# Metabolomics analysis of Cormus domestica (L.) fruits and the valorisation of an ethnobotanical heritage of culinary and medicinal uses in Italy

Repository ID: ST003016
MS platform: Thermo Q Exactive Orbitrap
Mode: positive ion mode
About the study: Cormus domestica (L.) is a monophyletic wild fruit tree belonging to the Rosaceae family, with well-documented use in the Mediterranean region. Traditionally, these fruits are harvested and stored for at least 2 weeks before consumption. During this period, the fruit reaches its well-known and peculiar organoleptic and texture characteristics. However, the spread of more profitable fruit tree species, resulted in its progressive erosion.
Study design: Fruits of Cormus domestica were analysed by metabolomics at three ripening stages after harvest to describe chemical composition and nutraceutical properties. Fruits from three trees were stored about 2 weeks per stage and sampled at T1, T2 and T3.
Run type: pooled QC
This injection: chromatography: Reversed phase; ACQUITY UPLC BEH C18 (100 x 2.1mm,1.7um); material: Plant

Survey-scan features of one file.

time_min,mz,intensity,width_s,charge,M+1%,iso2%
9.99,737.4059,1.7e6,3,1,33,-
9.99,483.3806,1.7e6,2,1,35,-
9.99,867.5670,1.5e6,2,1,31,-
9.99,443.2282,1.4e6,2,-,-,-
9.99,421.2159,1.4e6,3,-,-,-
9.99,357.2195,1.3e6,2,-,-,-
9.99,356.2112,1.0e6,2,-,-,-
9.99,407.2874,4.7e6,2,2,48,-
9.99,467.2911,4.6e6,2,2,52,-
9.99,884.5931,4.5e6,3,1,45,14
9.99,409.2343,3.2e6,3,2,46,-
9.99,442.8001,2.6e6,2,-,-,-
9.99,464.8132,2.2e6,3,2,55,-
9.99,486.8267,1.6e6,3,2,69,-
9.99,817.4705,1.3e6,3,-,-,-
9.99,511.3174,1.0e6,2,-,-,-
10.00,429.3005,6.7e6,3,2,42,-
10.00,889.5484,6.1e6,2,1,50,18
10.00,451.3136,6.0e6,3,-,-,-
10.00,473.3264,5.4e6,3,2,53,-
10.00,519.8305,4.6e6,3,2,53,-
10.00,489.3039,2.5e6,2,2,64,-
10.00,933.5746,2.3e6,2,1,46,-
10.00,293.2085,1.9e6,3,-,-,-
10.00,928.6188,1.6e6,2,1,63,-
10.00,455.3515,1.2e6,4,-,-,-
10.00,378.2243,1.0e6,3,-,-,-
10.00,453.2606,9.9e5,3,2,66,-
10.00,522.3082,5.2e6,3,2,58,-
10.00,544.3213,2.3e6,2,2,55,-
10.00,446.2364,2.0e6,3,2,48,-
10.00,541.8437,1.8e6,2,2,77,-
10.00,468.2496,1.7e6,3,-,-,-
10.00,517.3523,1.5e6,2,2,64,-
10.00,490.2624,1.3e6,2,2,42,-
10.00,413.7472,1.3e6,3,-,-,-
10.00,465.2414,1.2e6,3,2,45,-
10.00,566.3344,1.0e6,2,-,-,-
10.00,391.7341,9.9e5,3,-,-,-
10.01,360.3621,8.3e6,3,1,29,-
10.01,424.2237,1.7e6,3,2,51,-
10.01,280.2632,1.3e6,3,-,-,-
10.01,298.2740,1.2e6,3,-,-,-
10.01,162.9914,1.0e6,3,-,-,-
10.01,320.2558,4.8e6,3,1,22,-
10.01,451.8153,2.8e6,3,-,-,-
10.01,495.8415,1.8e6,2,-,-,-
10.02,405.2607,5.7e6,2,-,-,-
10.02,400.3054,1.2e6,2,-,-,-
10.02,467.3491,1.1e6,2,-,-,-
10.02,481.3647,1.0e6,2,-,-,-
10.02,322.2714,2.5e6,2,1,23,-
10.02,249.1822,1.7e6,2,-,-,-
10.02,373.1618,1.3e6,3,-,-,-
10.02,279.1929,1.1e6,3,-,-,-
10.03,319.2241,3.1e6,4,1,21,-
10.03,297.2411,1.8e6,9,1,21,-
10.03,473.3620,1.6e6,2,1,31,-
10.04,331.2604,1.1e6,3,-,-,-
10.05,283.2241,1.7e6,4,-,-,-
10.05,228.2319,2.9e6,2,1,15,-
10.05,250.2138,2.0e6,2,-,-,-
10.05,337.2345,1.2e6,4,-,-,-
10.06,252.2319,1.1e6,7,-,-,-
10.06,274.2139,2.1e6,9,1,17,-
10.07,295.2243,1.1e6,3,-,-,-
10.08,391.3177,4.5e6,3,1,26,-
10.08,149.0230,1.8e6,5,-,-,-
10.09,353.2658,3.4e6,3,1,22,-
10.09,307.2241,2.2e6,4,1,18,-
10.09,309.2034,1.7e6,11,1,16,-
10.09,493.3283,1.3e6,3,1,34,-
10.09,262.2139,2.3e6,2,1,16,-
10.09,104.1068,2.1e6,3,-,-,-
10.09,469.3648,1.1e6,2,1,27,-
10.10,307.2604,2.2e6,3,1,20,-
10.10,240.2318,1.8e6,3,-,-,-
10.10,483.3804,6.3e6,3,1,34,5
10.11,473.3621,5.7e6,3,1,31,5
10.11,311.2942,4.9e6,2,1,23,-
10.11,419.3127,2.4e6,4,1,27,-
10.11,425.3773,1.0e6,3,1,31,-
10.12,321.2398,6.5e6,3,1,21,-
10.12,313.2734,2.3e6,3,1,21,-
10.12,299.2579,1.7e6,3,1,24,-
10.12,355.1522,1.1e6,3,-,-,-
10.12,162.9915,1.1e6,5,-,-,-
10.13,293.2085,1.7e6,3,-,-,-
10.13,395.2764,1.1e6,3,-,-,-
10.14,675.4702,3.6e6,2,1,46,11
10.14,228.2319,3.1e6,2,1,16,-
10.14,250.2138,2.5e6,2,1,16,-
10.15,389.3022,1.2e6,6,1,28,-
10.16,391.2451,2.0e6,2,1,25,-
10.17,331.2241,4.5e6,4,1,21,-
10.17,305.2108,1.5e6,2,-,-,-
10.17,295.2243,1.1e6,4,-,-,-
10.17,473.3620,4.9e6,3,1,35,6
10.17,409.3459,2.2e6,2,1,32,-
10.17,701.3713,2.1e6,2,1,41,-
10.17,309.2412,1.8e6,6,1,25,-
10.17,358.3675,1.7e6,3,-,-,-
10.17,335.2917,1.7e6,3,1,18,-
10.17,140.0680,1.5e6,16,-,-,-
10.17,207.1740,1.5e6,3,-,-,-
10.17,485.1120,1.4e6,2,1,42,25
10.17,309.2761,1.4e6,3,1,17,-
10.17,589.3407,1.2e6,3,1,41,-
10.17,365.1931,1.1e6,3,-,-,-
10.18,312.3622,4.8e6,3,1,24,-
10.18,437.3408,3.7e6,2,1,33,-
10.19,427.2452,1.6e6,2,1,26,-
10.19,235.2053,1.2e6,3,-,-,-
10.20,323.2554,6.2e6,3,1,21,-
10.20,477.3335,5.2e6,2,1,31,-
10.20,333.2397,4.3e6,4,1,20,-
10.20,283.2629,2.9e6,3,1,19,-
10.20,293.2467,1.4e6,4,1,30,-
10.20,162.9915,1.1e6,9,-,-,-
10.21,312.1843,3.3e6,2,1,17,-
10.21,477.4385,2.9e6,2,1,28,-
10.21,266.1878,1.2e6,2,-,-,-
10.21,371.1623,2.1e6,11,-,-,-
10.21,455.4566,1.2e6,2,-,-,-
10.22,307.2605,1.8e6,4,1,20,-
10.22,325.2347,1.2e6,2,-,-,-
10.22,314.3415,1.2e6,3,1,32,-
10.23,473.3621,7.7e6,2,1,35,7
10.23,589.3407,1.3e6,2,1,33,-
10.23,352.2454,1.2e6,2,-,-,-
10.24,316.2035,3.3e6,5,1,23,-
10.24,407.3128,3.1e6,5,1,28,-
10.24,362.1999,1.7e6,4,1,19,-
10.24,323.3055,1.6e6,4,1,20,-
10.25,104.1068,3.0e6,2,-,-,-
10.25,261.2211,2.7e6,4,1,17,-
10.25,369.3836,2.0e6,3,1,26,-
10.25,240.2318,1.7e6,2,-,-,-
10.25,262.2140,1.6e6,2,-,-,-
10.25,520.3393,2.1e6,2,1,31,-
10.25,337.2346,2.0e6,3,1,16,-
10.25,542.3211,1.4e6,2,-,-,-
10.25,701.3712,1.0e6,2,1,45,-
10.26,363.2866,7.1e6,3,1,21,-
10.26,659.4751,5.2e6,2,1,43,9
10.26,384.1931,3.6e6,2,1,23,-
10.26,637.4932,2.0e6,2,1,45,-
10.26,341.3047,1.4e6,3,-,-,-
10.26,355.3204,1.1e6,3,-,-,-
10.26,297.2399,4.1e6,5,1,18,-
10.27,478.2924,4.2e6,2,1,26,-
10.27,500.2743,2.3e6,2,1,29,-
10.27,258.6233,1.2e6,2,-,-,-
10.27,437.3409,3.1e6,5,1,32,-
10.27,293.2085,2.2e6,2,1,20,-
10.27,141.9584,1.5e6,10,-,-,-
10.27,493.3078,1.3e6,3,1,33,-
10.28,365.2659,9.6e6,3,1,23,-
10.28,455.3515,6.2e6,3,1,31,-
10.28,430.3887,3.8e6,2,1,28,-
10.28,247.1691,2.0e6,3,-,-,-
10.28,754.5739,1.3e6,3,1,63,-
10.28,343.2840,1.2e6,2,-,-,-
10.28,500.4094,1.1e6,2,-,-,-
10.28,263.1979,1.0e6,2,-,-,-
10.28,931.6778,9.9e5,2,1,62,-
10.28,341.2660,7.6e6,4,1,22,-
10.28,207.1741,2.0e6,3,-,-,-
10.28,514.4251,1.5e6,3,1,36,-
10.29,403.3178,5.2e6,2,1,27,-
10.29,380.3366,2.0e6,4,-,-,-
10.29,257.1895,1.7e6,3,1,20,-
10.29,381.3361,1.2e6,3,-,-,-
10.30,473.3444,7.4e6,5,1,26,-
10.30,467.3491,1.5e6,3,1,31,-
10.30,375.2503,1.5e6,2,-,-,-
10.31,517.3704,4.5e6,5,1,30,-
10.31,468.3891,3.0e6,4,1,31,-
10.31,424.3628,2.6e6,4,-,-,-
10.31,556.4414,2.1e6,4,1,27,-
10.31,600.4674,1.2e6,5,1,42,-
10.32,292.2034,5.2e6,3,-,-,-
10.32,512.4153,3.0e6,4,1,27,-
10.32,483.3806,1.4e6,3,1,39,-
10.32,649.4488,1.4e6,5,1,36,-
10.32,285.2902,1.3e6,2,-,-,-
10.32,323.2185,1.1e6,5,-,-,-
10.32,507.4880,7.8e6,2,1,39,7
10.32,237.2211,5.2e6,2,1,17,-
10.32,344.2169,5.0e6,2,1,19,-
10.32,299.3054,4.9e6,2,1,19,-
10.32,561.3964,3.6e6,4,1,32,-
10.32,354.1721,2.0e6,2,-,-,-
10.32,153.0047,1.8e6,44,-,-,-
10.32,322.2225,1.8e6,2,-,-,-
10.32,406.1874,1.4e6,2,-,-,-
10.32,354.2487,1.2e6,2,-,-,-
10.32,352.2454,9.9e5,2,-,-,-
10.33,362.1664,4.7e6,2,1,18,57
10.33,219.2104,2.0e6,2,-,-,-
10.33,366.1619,1.6e6,2,-,-,-
10.33,605.4226,2.1e6,5,1,39,-
10.33,604.2914,1.3e6,2,-,-,-
10.34,279.6468,9.0e6,2,2,27,-
10.34,610.3091,2.3e6,2,1,31,-
10.34,271.6579,1.9e6,2,2,36,-
10.34,291.6300,1.7e6,2,-,-,-
10.34,292.6286,1.1e6,2,-,-,-
10.34,406.2667,1.1e6,2,-,-,-
10.36,500.2743,5.2e6,2,1,26,-
10.36,258.6233,2.4e6,3,2,27,-
10.36,280.2631,1.1e6,3,-,-,-
10.36,313.1772,3.2e6,2,1,21,-
10.36,302.2451,1.9e6,2,1,21,-
10.36,277.2137,1.8e6,2,1,16,-
10.36,329.2448,1.5e6,2,1,29,-
10.36,179.0702,1.1e6,3,-,-,-
10.37,326.2000,1.3e6,2,-,-,-
10.37,325.2347,2.7e6,2,1,21,-
10.37,375.2502,2.4e6,2,1,23,-
10.38,253.2135,4.2e6,2,1,16,-
10.38,421.3404,1.3e6,2,1,25,-
10.38,420.3314,1.1e6,2,-,-,-
10.38,171.1377,1.1e6,2,-,-,-
10.39,367.2816,8.2e6,4,1,23,-
10.39,399.3578,1.3e6,2,-,-,-
10.39,371.2190,1.3e6,2,-,-,-
10.39,279.2317,1.2e6,3,-,-,-
10.39,162.9915,1.0e6,7,-,-,-
10.39,493.3285,4.3e6,2,1,29,-
10.40,374.3025,1.5e6,3,1,31,-
10.41,275.2579,3.1e6,2,1,16,-
10.41,295.2630,1.7e6,7,1,20,-
10.41,629.4020,1.6e6,3,1,39,-
10.41,377.3023,1.4e6,3,-,-,-
10.41,439.3029,1.2e6,2,-,-,-
10.41,467.2982,2.6e6,2,1,34,-
10.41,439.2662,1.5e6,2,-,-,-
10.42,336.3106,1.2e6,2,-,-,-
10.42,319.2841,1.2e6,2,-,-,-
10.42,429.3184,9.1e6,2,1,25,-
10.42,465.2820,5.0e6,4,1,29,-
10.42,561.3965,2.8e6,2,1,34,-
10.42,512.4154,2.2e6,2,1,28,-
10.42,468.3892,2.0e6,2,1,29,-
10.42,424.3629,1.9e6,2,1,25,-
10.42,605.4227,1.8e6,2,1,40,-
10.42,380.3367,1.6e6,2,-,-,-
10.42,677.3715,1.3e6,2,1,32,-
10.42,649.4488,1.2e6,2,1,32,-
10.42,600.4678,1.1e6,2,1,34,-
10.42,363.3102,1.1e6,2,-,-,-
10.43,473.3446,6.3e6,3,1,26,-
10.43,517.3705,3.8e6,3,1,30,-
10.43,556.4415,1.5e6,2,1,35,-
10.44,679.4175,1.1e6,2,1,42,-
10.44,361.2346,2.2e6,3,-,-,-
10.44,141.9584,1.5e6,4,-,-,-
10.45,102.1276,9.4e6,28,-,-,-
10.45,357.2034,3.8e6,3,1,22,-
10.45,346.2714,2.4e6,2,1,21,-
10.45,70.9803,1.4e6,124,-,-,-
10.45,267.2292,1.2e6,4,-,-,-
10.45,162.9916,1.0e6,6,-,-,-
10.46,315.2526,3.2e6,3,-,-,-
10.46,157.0833,2.6e6,42,-,-,-
10.46,305.2449,1.3e6,8,-,-,-
10.47,311.3056,4.0e6,2,1,17,-
10.47,149.0231,1.8e6,36,-,-,-
10.47,227.1249,1.4e6,62,-,-,-
10.47,431.3491,1.1e6,4,-,-,-
10.47,318.2191,9.7e6,3,1,23,8
10.47,245.2261,6.1e6,2,1,20,-
10.47,339.3370,3.1e6,2,1,23,-
10.47,299.2369,2.3e6,1,2,34,-
10.47,198.1851,2.2e6,2,-,-,-
10.47,184.1694,1.9e6,2,-,-,-
10.47,432.2032,1.9e6,3,1,33,-
10.47,156.1382,1.7e6,2,-,-,-
10.47,210.1850,1.6e6,2,-,-,-
10.47,142.1225,1.6e6,2,-,-,-
10.47,170.1537,1.5e6,2,-,-,-
10.47,326.2455,1.4e6,9,-,-,-
10.47,224.2007,1.3e6,2,-,-,-
10.47,70.0647,1.1e6,2,-,-,-
10.48,581.5013,9.8e6,2,1,41,10
10.48,388.1821,5.9e6,2,1,19,58
10.48,348.2381,4.5e6,2,1,29,11
10.48,380.1876,2.0e6,2,1,30,59
10.48,75.5602,1.8e6,3,-,-,-
10.48,196.1694,1.4e6,2,-,-,-
10.48,109.1010,1.2e6,3,-,-,-
10.48,379.1904,1.2e6,2,-,-,-
10.48,643.4722,1.1e6,2,-,-,-
10.48,500.1908,1.0e6,2,-,-,-
10.48,392.1772,2.0e6,3,1,20,-
10.48,438.2197,1.7e6,2,-,-,-
10.48,535.3603,1.1e6,3,-,-,-
10.48,559.1311,1.1e6,3,1,47,-
10.49,350.3261,2.0e6,4,1,19,-
10.49,707.4908,1.1e6,5,1,50,-
10.50,351.2500,2.3e6,3,1,21,-
10.50,663.4648,2.1e6,5,1,40,-
10.50,151.0963,1.4e6,4,-,-,-
10.50,387.2530,1.1e6,5,2,47,-
10.50,409.2665,1.0e6,4,2,45,-
10.50,531.3862,7.4e6,5,1,29,-
10.50,575.4123,5.0e6,5,1,30,-
10.50,394.3524,4.3e6,4,1,21,-
10.50,619.4384,3.3e6,5,1,37,-
10.50,377.3257,2.0e6,4,-,-,-
10.50,195.1225,9.9e5,4,-,-,-
10.51,438.3786,4.7e6,4,1,31,-
10.51,482.4048,4.6e6,5,1,31,-
10.51,526.4309,4.1e6,5,1,32,-
10.51,570.4570,2.7e6,6,1,31,-
10.51,277.2136,2.4e6,2,-,-,-
10.51,614.4833,2.4e6,5,1,33,-
10.51,658.5094,1.4e6,5,1,36,-
10.51,267.6468,6.6e6,2,2,28,-
10.51,433.3649,3.2e6,3,1,29,-
10.51,586.3090,2.5e6,2,1,29,-
10.51,580.2918,9.9e5,2,-,-,-
10.52,498.2564,1.6e6,2,-,-,-
10.53,476.2744,9.2e6,2,1,23,-
10.53,246.6232,1.8e6,2,2,21,-
10.53,461.3598,1.7e6,3,1,29,-
10.53,353.2296,1.4e6,2,-,-,-
10.53,337.2711,9.4e6,2,1,19,-
10.53,352.2157,3.0e6,2,1,14,-
10.53,297.2786,3.0e6,2,1,21,-
10.53,306.2192,2.2e6,2,-,-,-
10.53,313.3211,1.5e6,2,-,-,-
10.53,557.5013,1.4e6,2,-,-,-
10.53,358.2325,1.1e6,2,-,-,-
10.53,325.2349,1.0e6,2,-,-,-
10.55,141.9584,1.3e6,7,-,-,-
10.55,481.3134,1.2e6,2,1,27,-
10.56,337.3074,2.0e6,2,1,21,-
10.56,441.2820,1.6e6,5,1,29,-
10.57,129.9795,1.7e6,244,-,-,-
10.57,353.3411,2.2e6,2,1,28,-
10.57,339.2504,1.4e6,2,-,-,-
10.58,323.2555,1.6e6,2,-,-,-
10.59,522.3551,5.7e6,2,1,32,6
10.59,544.3369,4.5e6,2,1,25,-
10.59,280.6547,2.1e6,2,2,26,-
10.59,372.3104,1.5e6,2,1,20,-
10.59,393.2398,1.0e6,2,-,-,-
10.59,323.1956,1.0e6,2,-,-,-
10.59,351.2502,2.4e6,3,-,-,-
10.61,353.2295,1.1e6,2,-,-,-
10.62,306.2789,2.8e6,4,1,26,-
10.62,619.4381,2.4e6,2,1,34,-
10.62,663.4642,1.6e6,2,1,35,-
10.62,328.2608,8.9e6,4,1,21,-
10.62,311.2554,6.1e6,3,1,22,-
10.62,575.4120,3.5e6,2,1,30,-
10.62,141.9584,1.3e6,5,-,-,-
10.63,443.3338,8.9e6,3,1,24,5
10.63,355.2815,8.2e6,2,1,25,-
10.63,487.3600,6.3e6,3,1,28,-
10.63,531.3859,4.3e6,3,1,36,-
10.63,191.1792,3.0e6,4,1,14,-
10.63,368.4247,2.8e6,3,1,28,-
10.63,681.4542,2.2e6,2,1,42,-
10.63,501.3309,1.9e6,4,1,32,-
10.63,282.2214,1.8e6,2,1,25,-
10.63,417.2970,1.8e6,2,1,25,-
10.63,725.4803,1.6e6,3,1,44,-
10.63,394.3525,1.3e6,3,-,-,-
10.63,467.2974,1.0e6,4,-,-,-
10.64,438.3785,1.7e6,3,1,20,-
10.64,632.4731,1.3e6,3,1,47,-
10.64,588.4464,1.3e6,2,1,41,-
10.64,500.3940,1.2e6,2,-,-,-
10.64,676.4994,1.1e6,2,1,42,-
10.64,505.3494,4.3e6,3,1,35,-
10.64,593.4017,4.2e6,2,1,31,-
10.64,549.3756,4.1e6,3,1,33,-
10.64,461.3232,3.2e6,2,1,33,-
10.64,637.4279,3.0e6,3,1,42,-
10.64,544.4203,1.1e6,2,-,-,-
10.65,340.2156,9.0e6,2,1,19,-
10.65,511.5193,5.0e6,2,1,42,-
10.65,294.2192,3.5e6,3,1,24,8
10.65,301.3211,2.2e6,2,1,20,-
10.65,346.2325,1.8e6,2,-,-,-
10.65,93.0545,1.3e6,244,-,-,-
10.65,372.2416,1.3e6,2,-,-,-
10.65,396.2083,1.2e6,2,-,-,-
10.65,405.3335,4.5e6,3,1,27,-
10.65,150.0153,2.6e6,98,-,-,-
10.66,142.0348,2.3e6,232,-,-,-
10.66,184.9732,1.5e6,43,-,-,-
10.66,88.1119,7.0e6,42,-,-,-
10.66,401.2658,3.3e6,2,1,24,-
10.66,449.3597,2.5e6,5,1,30,-
10.66,316.2610,1.4e6,3,-,-,-
10.66,379.2835,1.3e6,2,-,-,-
